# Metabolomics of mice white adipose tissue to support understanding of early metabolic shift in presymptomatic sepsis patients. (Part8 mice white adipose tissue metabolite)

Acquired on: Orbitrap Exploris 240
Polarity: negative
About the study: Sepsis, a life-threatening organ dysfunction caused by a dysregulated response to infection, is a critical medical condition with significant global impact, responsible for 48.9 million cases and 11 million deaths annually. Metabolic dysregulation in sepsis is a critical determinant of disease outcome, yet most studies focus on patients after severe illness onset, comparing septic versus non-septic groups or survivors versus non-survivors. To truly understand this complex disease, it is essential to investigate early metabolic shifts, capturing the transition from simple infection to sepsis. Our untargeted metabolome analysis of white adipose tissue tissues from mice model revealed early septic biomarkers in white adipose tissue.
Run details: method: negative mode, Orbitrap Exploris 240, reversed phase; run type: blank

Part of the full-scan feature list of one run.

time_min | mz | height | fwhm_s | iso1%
14.62 | 235.827 | 4.9e4 | 51 | -
14.62 | 463.890 | 4.1e4 | 9 | -
14.62 | 193.997 | 3.6e4 | 8 | -
14.62 | 517.779 | 3.4e4 | 20 | -
14.62 | 147.935 | 3.3e4 | 6 | -
14.62 | 224.909 | 3.0e4 | 14 | -
14.63 | 154.974 | 4.1e4 | 9 | -
14.63 | 318.798 | 3.6e4 | 9 | -
14.63 | 342.825 | 3.2e4 | 5 | -
14.64 | 367.877 | 5.3e4 | 7 | -
14.64 | 156.895 | 3.2e4 | 6 | -
14.65 | 166.994 | 3.9e4 | 66 | -
14.65 | 535.807 | 3.8e4 | 7 | -
14.65 | 199.887 | 3.5e4 | 7 | -
14.65 | 616.768 | 2.9e4 | 5 | -
14.65 | 321.889 | 2.8e4 | 4 | -
14.65 | 679.704 | 2.8e4 | 4 | -
14.66 | 257.920 | 4.1e4 | 8 | -
14.66 | 237.959 | 3.4e4 | 6 | -
14.66 | 403.849 | 3.3e4 | 6 | -
14.66 | 290.890 | 3.2e4 | 17 | -
14.66 | 177.952 | 3.0e4 | 7 | -
14.66 | 130.984 | 2.9e4 | 7 | -
14.67 | 173.876 | 3.8e4 | 9 | -
14.67 | 365.884 | 3.8e4 | 7 | -
14.67 | 343.893 | 3.6e4 | 14 | -
14.67 | 191.937 | 3.4e4 | 12 | -
14.67 | 256.868 | 3.4e4 | 8 | -
14.67 | 117.000 | 3.3e4 | 3 | -
14.67 | 466.796 | 2.9e4 | 8 | -
14.67 | 306.860 | 2.8e4 | 8 | -
14.67 | 388.890 | 2.8e4 | 11 | -
14.67 | 539.825 | 2.7e4 | 6 | -
14.68 | 462.877 | 5.2e4 | 6 | -
14.68 | 135.895 | 3.6e4 | 9 | -
14.68 | 131.935 | 3.2e4 | 8 | -
14.68 | 204.974 | 2.9e4 | 10 | -
14.69 | 349.904 | 6.4e4 | 18 | -
14.69 | 597.790 | 3.9e4 | 8 | -
14.69 | 500.784 | 3.6e4 | 14 | -
